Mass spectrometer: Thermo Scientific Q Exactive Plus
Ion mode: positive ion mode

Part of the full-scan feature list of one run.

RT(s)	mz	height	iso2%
55	151.0964	2.5e6	-
55	216.0867	1.6e6	-
55	82.5372	1.2e6	-
55	213.0868	1.2e6	-
55	204.1229	1.1e6	-
55	391.2071	7.4e5	-
55	140.0341	7.2e5	-
55	295.1649	4.7e5	-
55	203.0315	4.7e5	-
55	267.1701	4.6e5	-
56	127.0501	4.1e6	-
56	173.1284	1.3e6	-
57	313.1028	6.8e5	-
57	221.0919	4.5e5	-
57	365.1915	4.8e5	-
58	195.1225	2.4e6	-
58	328.1388	4.8e5	-
59	191.0912	6.6e5	-
59	240.1803	5.5e5	-
59	100.1119	5.2e5	-
61	182.0290	1.1e6	-
61	110.0199	5.8e5	-
62	98.5120	2.9e6	-
62	254.1596	4.9e5	-
63	113.9636	1.6e6	-
68	172.9770	8.1e5	-
74	182.9851	5.2e5	-
75	159.9691	4.7e5	-
75	141.9585	8.8e5	-
75	109.1012	7.1e5	-
75	222.1124	4.8e5	-
75	121.0317	6.7e5	-
76	157.0608	4.3e6	-
76	286.0967	4.3e6	-
76	230.1135	4.3e6	-
76	173.0920	4.3e6	-
76	155.0814	4.2e6	-
76	195.1127	4.1e6	-
76	102.0549	4.0e6	-
76	247.1288	3.7e6	-
76	190.1072	3.6e6	-
76	132.1131	3.3e6	-
76	320.1449	3.0e6	-
76	235.1189	3.0e6	-
76	280.1389	2.9e6	-
76	145.1287	2.8e6	-
76	255.1338	2.7e6	-
76	138.0427	2.6e6	-
76	140.0341	2.6e6	-
76	218.1023	2.5e6	-
76	145.1275	2.5e6	-
76	321.1653	2.4e6	-
76	244.0816	2.4e6	-
76	158.0924	2.4e6	-
76	145.1395	2.3e6	-
76	233.1131	2.3e6	-
76	175.1077	2.3e6	-
76	321.1289	2.2e6	-
76	302.1344	2.2e6	-
76	174.1124	2.2e6	-
76	87.0263	2.2e6	-
76	273.1442	2.2e6	-
76	226.0821	2.1e6	-
76	303.1185	2.1e6	-
76	114.0549	2.0e6	-
76	276.1077	2.0e6	-
76	84.0445	2.0e6	-
76	179.1158	2.0e6	-
76	307.1862	1.9e6	-
76	348.1397	1.9e6	-
76	290.1344	1.9e6	-
76	259.1288	1.9e6	-
76	188.1154	1.8e6	-
76	233.1494	1.8e6	-
76	116.0528	1.8e6	-
76	334.1606	1.8e6	-
76	219.1339	1.8e6	-
76	275.1236	1.7e6	-
76	151.0579	1.7e6	-
76	240.0866	1.6e6	-
76	186.1236	1.6e6	-
76	294.1181	1.6e6	-
76	254.1247	1.6e6	-
76	232.1179	1.6e6	-
76	403.1345	1.6e6	-
76	95.0603	1.5e6	-
76	269.1606	1.5e6	-
76	357.2240	1.5e6	-
76	362.1553	1.4e6	-
76	231.1338	1.4e6	-
76	154.0377	1.4e6	-
76	262.1285	1.3e6	-
76	188.0915	1.3e6	-
76	219.0976	1.3e6	-
76	213.1232	1.3e6	-
76	178.0532	1.3e6	-
76	361.1713	1.3e6	-
76	244.1292	1.3e6	-
76	112.0504	1.3e6	-
76	277.1393	1.2e6	-
76	331.1134	1.2e6	-
76	315.1551	1.2e6	-
76	226.0712	1.2e6	-
76	216.0978	1.1e6	-
76	409.1813	1.1e6	-
76	85.0285	1.1e6	-
76	304.1500	1.1e6	-
76	102.0913	1.1e6	-
76	225.1234	1.1e6	-
76	244.0924	1.1e6	-
76	201.1233	1.1e6	-
76	151.0552	1.0e6	-
76	264.1442	1.0e6	-
76	112.0392	1.0e6	-
76	257.1129	1.0e6	-
76	238.0702	9.9e5	-
76	208.0639	9.9e5	-
76	145.0608	9.8e5	-
76	176.0916	9.7e5	-
76	224.0917	9.7e5	-
76	136.0617	9.7e5	-
76	241.1182	9.6e5	-
76	110.0348	9.6e5	-
76	243.1338	9.5e5	-
76	221.0957	9.4e5	-
76	246.1452	9.2e5	-
76	234.6315	9.2e5	-
76	234.0972	9.2e5	-
76	199.1074	9.1e5	-
76	246.1811	9.1e5	-
76	216.1231	9.1e5	-
76	145.1411	8.9e5	-
76	106.0485	8.9e5	-
76	241.1294	8.9e5	-
76	291.1547	8.9e5	-
76	258.1084	8.8e5	-
76	267.1339	8.8e5	-
76	239.1390	8.7e5	-
76	119.0834	8.6e5	-
76	236.1126	8.6e5	-
76	310.1759	8.6e5	-
76	131.0338	8.6e5	-
76	110.0600	8.6e5	-
76	476.1976	8.5e5	-
76	172.0969	8.5e5	-
76	188.1281	8.4e5	-
76	206.1021	8.4e5	-
76	345.1291	8.3e5	-
76	287.1234	8.1e5	-
76	307.1496	8.1e5	-
76	246.1086	8.1e5	-
76	240.1089	8.0e5	-
76	301.1507	7.9e5	-
76	214.1183	7.9e5	-
76	234.1336	7.8e5	-
76	248.1131	7.6e5	-
76	184.0603	7.6e5	-
76	227.1388	7.6e5	-
76	159.1127	7.4e5	-
76	260.1240	7.1e5	-
76	192.0323	6.9e5	-
76	335.1558	6.9e5	-
76	286.1395	6.8e5	-
76	126.0548	6.7e5	-
76	207.0797	6.7e5	-
76	269.1493	6.7e5	-
76	319.1608	6.5e5	-
76	318.1294	6.5e5	-
76	278.1235	6.4e5	-
76	379.1712	6.3e5	-
76	156.0655	6.3e5	-
76	188.0552	6.3e5	-
76	205.0825	6.2e5	-
76	97.0283	6.2e5	-
76	142.0862	6.2e5	-
76	312.1109	6.1e5	-
76	389.1185	6.1e5	-
76	194.0481	6.0e5	-
76	359.1446	6.0e5	-
76	144.1019	5.9e5	-
76	316.1500	5.9e5	-
76	158.0812	5.9e5	-
76	140.0705	5.8e5	-
76	255.0973	5.8e5	-
76	147.1126	5.7e5	-
76	292.1025	5.7e5	-
76	142.0498	5.5e5	-
76	198.0759	5.5e5	-
76	375.2234	5.4e5	-
76	258.0973	5.4e5	-
76	105.0679	5.3e5	-
76	337.1511	5.3e5	-
76	244.1179	5.2e5	-
76	290.1232	5.2e5	-
76	237.1232	5.1e5	-
76	202.0708	5.0e5	-
76	260.1130	5.0e5	-
76	285.1441	4.8e5	-
76	103.0388	4.7e5	-
76	240.0978	4.6e5	-
76	283.1284	4.5e5	-
76	407.1659	4.5e5	-
76	211.1076	4.5e5	-
76	264.1075	4.5e5	-
76	333.1767	4.4e5	-
77	197.0938	1.5e6	-
77	351.1758	1.2e6	-
77	200.1027	9.2e5	-
78	121.0508	2.6e6	-
78	182.0449	1.3e6	-
78	132.0654	5.6e5	-
79	115.0501	1.3e6	-
79	172.0603	1.1e6	-
79	212.1029	7.7e5	-
79	463.2028	5.0e5	-
79	218.5966	1.2e6	-
79	508.2131	6.5e5	-
79	168.0146	4.6e5	-
80	95.0490	3.0e6	-
80	318.1194	3.0e6	-
80	385.1601	2.3e6	-
80	371.1445	2.0e6	-
80	260.1967	7.3e5	-
80	375.1870	7.0e5	-
80	288.1915	5.4e5	-
81	363.1546	1.7e6	-
81	257.1494	1.2e6	-
81	268.1039	9.7e5	-
81	107.0489	8.5e5	-
81	272.1128	7.5e5	-
81	183.0778	6.8e5	-
81	137.0595	5.6e5	-
81	274.1030	4.9e5	-
82	205.1182	2.4e6	-
82	195.1226	1.5e6	-
82	272.1237	6.5e5	-
82	240.1803	6.0e5	-
82	279.1336	5.6e5	-
82	264.0899	1.6e6	-
82	235.5888	8.8e5	-
82	271.1299	7.2e5	-
82	305.0976	5.3e5	-
83	98.5119	2.0e6	-
84	256.0813	1.6e6	-
84	160.1463	1.3e6	-
84	497.1969	1.2e6	-
84	306.1656	9.7e5	-
84	317.2909	8.2e5	-
84	256.0922	6.1e5	-
85	232.1290	1.2e6	-
85	318.1293	5.8e5	-
85	138.0912	3.5e6	-
85	337.1602	2.4e6	-
85	113.0597	6.4e5	-
86	262.0379	2.6e6	-
86	132.0959	1.8e6	-
86	246.1447	1.3e6	-
86	131.0703	5.2e5	-
87	189.1232	3.9e6	-
87	100.0756	3.4e6	-
87	226.1549	2.8e6	-
87	230.1048	1.8e6	-
87	101.0233	1.4e6	-
87	159.0288	6.6e5	-
88	276.1077	3.9e6	-
88	284.0987	3.8e6	-
88	425.2125	1.1e6	-
88	381.1863	8.4e5	-
88	132.1510	7.7e5	-
88	87.0935	7.2e5	-
88	286.1396	4.9e5	-
89	132.0967	4.2e6	-
89	241.1545	2.8e6	-
89	431.2019	2.1e6	-
89	132.0947	1.4e6	-
89	260.1967	1.1e6	-
89	355.1496	9.1e5	-
89	206.1023	6.6e5	-
89	115.0751	4.6e5	-
89	383.1474	4.6e5	-
89	132.1077	3.7e6	-
89	269.0879	1.8e6	-
89	132.1106	9.9e5	-
89	129.1021	8.4e5	-
89	132.0920	7.3e5	-
89	206.0446	5.1e5	-
90	162.0549	2.2e6	-
90	103.0541	1.4e6	-
90	224.0552	1.2e6	-
90	406.1716	1.1e6	-
90	220.0815	9.3e5	-
90	93.0698	6.4e5	-
90	132.0658	6.2e5	-
90	214.0708	5.6e5	-
91	315.1548	2.5e6	-
91	219.1339	2.4e6	4
92	114.0913	3.3e6	-
92	304.1501	7.0e5	-
93	315.1773	2.2e6	-
93	151.0614	2.1e6	-
93	233.1131	1.5e6	-
93	190.1073	5.0e5	-
94	247.1288	3.2e6	-
94	229.1184	1.5e6	14
94	212.0916	9.0e5	-
95	264.1441	1.5e6	-
95	176.0376	6.6e5	-
96	230.1135	2.3e6	5
96	217.1547	2.0e6	-
96	291.1912	1.3e6	-
96	209.1282	6.1e5	-
96	198.0871	5.5e5	-
96	242.1132	5.5e5	-
96	307.1320	5.3e5	-
96	409.1815	4.7e5	-
96	288.2029	4.4e5	-
96	220.1180	1.9e6	-
97	294.1544	2.1e6	-
97	261.1444	1.0e6	-
97	160.0968	6.7e5	-
97	227.1389	5.5e5	-
98	152.0566	1.8e6	-
98	268.1038	1.0e6	-
99	216.0866	1.3e6	-
99	153.0656	5.8e5	-
99	237.0868	4.5e5	-
100	257.1494	5.2e5	-
102	114.0913	3.5e6	-
102	88.0757	3.1e6	-
103	182.0672	2.3e6	-
103	146.0811	1.1e6	-
104	376.1712	1.2e6	-
104	140.0342	1.1e6	-
105	88.0757	3.9e6	-
105	114.0913	3.5e6	-
105	212.1029	1.6e6	-
105	203.1390	8.1e5	-
106	190.1074	8.6e5	-
106	240.1805	6.3e5	-
108	186.0761	4.3e6	-
108	140.0706	5.4e5	-
109	168.1231	1.4e6	-
109	89.0598	5.5e5	-
110	196.1544	3.1e6	-
110	98.0601	4.6e5	-
110	267.1340	3.0e6	-
110	182.1289	6.2e5	-
110	213.1234	4.7e5	-
111	239.1027	1.4e6	-
111	210.1336	4.6e5	-
113	167.0564	4.4e5	-
114	153.0408	1.9e6	-
118	213.0869	1.8e6	-
119	164.0932	7.6e5	-
120	114.0913	4.0e6	-
123	233.1132	5.2e5	-
124	204.0867	1.1e6	-
126	239.1026	7.2e5	-
126	160.0757	7.1e5	-
128	114.0913	4.3e6	-
133	86.0966	1.5e6	-
138	173.1285	2.6e6	-
138	217.1547	1.2e6	-
139	98.5120	2.6e6	-
142	251.6289	5.6e5	-
144	167.0563	1.7e6	-
145	267.1338	6.4e5	-
146	88.0758	3.1e6	-
146	215.1390	3.0e6	-
146	209.1284	7.2e5	-
147	166.0771	5.2e5	-
147	139.9822	5.0e5	-
147	122.0963	4.4e5	-
147	100.0719	4.4e6	-
147	134.0963	1.9e6	-
147	151.1229	6.1e5	-
148	103.0541	2.8e6	-
148	408.1973	1.1e6	-
148	82.0653	7.7e5	-
148	146.0811	5.3e5	-
148	279.1008	5.0e5	-
149	216.1423	4.5e5	-
149	173.1647	1.2e6	-
149	99.9696	4.5e5	-
150	100.0637	6.2e5	-
150	121.0317	5.1e5	-
151	100.0423	1.2e6	-
152	103.0541	3.9e6	-
155	105.0698	7.2e5	-
155	168.0290	6.2e5	-
155	101.0726	3.7e6	-
155	166.0802	1.1e6	-
156	82.0653	1.3e6	-
156	122.0576	6.6e5	-
157	166.0783	1.2e6	-
157	127.0501	6.8e5	-
158	265.1544	2.4e6	-
158	323.1234	4.7e5	-
158	120.0764	7.1e5	-
159	118.0862	3.8e6	-
